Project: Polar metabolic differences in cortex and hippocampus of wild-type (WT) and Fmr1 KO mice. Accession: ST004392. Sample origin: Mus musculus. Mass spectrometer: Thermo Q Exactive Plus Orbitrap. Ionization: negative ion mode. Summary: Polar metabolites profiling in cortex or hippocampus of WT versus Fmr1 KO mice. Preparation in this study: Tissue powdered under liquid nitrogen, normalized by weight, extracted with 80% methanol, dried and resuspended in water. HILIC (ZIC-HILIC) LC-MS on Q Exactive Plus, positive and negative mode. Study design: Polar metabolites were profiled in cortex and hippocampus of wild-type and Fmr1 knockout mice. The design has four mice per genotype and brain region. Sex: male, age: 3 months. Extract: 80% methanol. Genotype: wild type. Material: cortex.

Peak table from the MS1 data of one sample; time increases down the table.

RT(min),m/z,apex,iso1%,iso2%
9.51,124.039,4.7e4,-,-
9.51,370.031,4.5e4,-,-
9.52,695.087,3.9e4,-,-
9.54,231.027,9.4e4,-,-
9.54,185.154,6.6e4,-,-
9.54,269.091,5.8e4,-,-
9.54,279.945,5.8e4,-,-
9.54,96.958,4.6e4,-,-
9.54,135.044,4.5e4,-,-
9.54,429.022,4.0e4,-,-
9.54,439.050,4.0e4,-,-
9.54,396.115,3.9e4,-,-
9.54,577.059,8.1e4,17,-
9.54,388.065,5.1e4,-,-
9.56,266.968,3.4e5,-,-
9.56,209.030,1.9e5,-,-
9.56,267.074,1.0e5,10,-
9.56,618.004,4.8e4,-,-
9.56,857.001,3.8e4,-,-
9.57,347.018,3.7e4,-,-
9.59,145.013,2.6e5,-,-
9.59,141.008,8.7e4,-,-
9.59,404.053,7.1e4,-,-
9.59,96.978,6.0e4,-,-
9.59,325.078,4.6e4,-,-
9.59,241.030,4.4e4,-,-
9.59,192.022,4.3e4,-,-
9.59,406.048,3.9e4,-,-
9.59,110.999,3.9e4,-,-
9.59,260.023,1.6e5,-,-
9.59,459.031,1.1e5,-,-
9.61,106.040,2.4e5,-,-
9.61,297.956,1.1e5,-,-
9.61,138.979,1.0e5,-,-
9.61,298.024,8.2e4,10,-
9.61,80.964,8.2e4,-,-
9.61,201.051,4.6e4,-,-
9.61,74.991,4.2e4,-,-
9.61,275.945,3.8e4,-,-
9.61,221.154,3.7e4,-,-
9.61,574.962,9.6e4,-,-
9.63,259.971,1.9e5,-,-
9.63,335.966,1.8e5,-,-
9.63,96.958,1.2e5,-,-
9.63,140.006,1.2e5,-,-
9.63,357.948,1.0e5,-,-
9.63,500.931,8.5e4,-,-
9.63,813.959,5.2e4,-,-
9.63,463.064,5.0e4,-,-
9.63,199.097,3.8e4,-,-
9.66,672.939,1.1e5,-,-
9.66,377.922,8.2e4,-,-
9.66,715.982,7.3e4,-,-
9.66,314.880,6.1e4,-,-
9.66,91.039,5.7e4,-,-
9.66,476.985,5.6e4,-,-
9.66,424.966,4.4e4,-,-
9.66,479.870,4.3e4,-,-
9.66,139.993,3.9e4,-,-
9.68,433.943,1.4e5,-,-
9.68,89.025,1.4e5,-,-
9.68,194.935,1.3e5,-,-
9.68,231.016,8.8e4,-,-
9.68,239.993,6.6e4,-,-
9.68,359.911,6.2e4,-,-
9.68,175.946,5.5e4,-,-
9.68,240.038,5.4e4,-,-
9.68,276.084,5.2e4,-,-
9.68,177.011,4.8e4,-,-
9.68,382.135,4.6e4,-,-
9.68,156.935,3.8e4,-,-
9.71,198.917,2.4e5,-,-
9.71,555.865,8.2e4,-,-
9.71,176.911,5.6e4,-,-
9.71,219.062,5.3e4,-,-
9.71,770.917,5.2e4,-,-
9.71,686.123,5.2e4,-,-
9.71,140.976,5.1e4,-,-
9.71,176.858,4.0e4,-,-
9.71,160.929,3.8e4,-,-
9.71,457.888,3.0e5,9,-
9.71,246.073,5.1e4,-,-
9.73,194.955,2.2e5,-,-
9.73,194.953,1.8e5,-,-
9.73,531.920,1.1e5,-,-
9.73,195.950,9.7e4,-,-
9.73,288.997,6.4e4,-,-
9.73,480.982,6.2e4,-,-
9.73,176.958,6.1e4,-,-
9.73,194.927,5.7e4,-,-
9.73,234.913,4.5e4,-,-
9.73,629.897,3.8e4,-,-
9.73,231.135,1.5e5,-,-
9.75,80.962,3.8e5,-,-
9.75,133.007,1.5e5,-,-
9.75,448.911,1.4e5,-,-
9.75,308.058,7.3e4,-,-
9.75,232.902,7.3e4,-,-
9.75,152.926,7.3e4,-,-
9.75,350.934,7.2e4,-,-
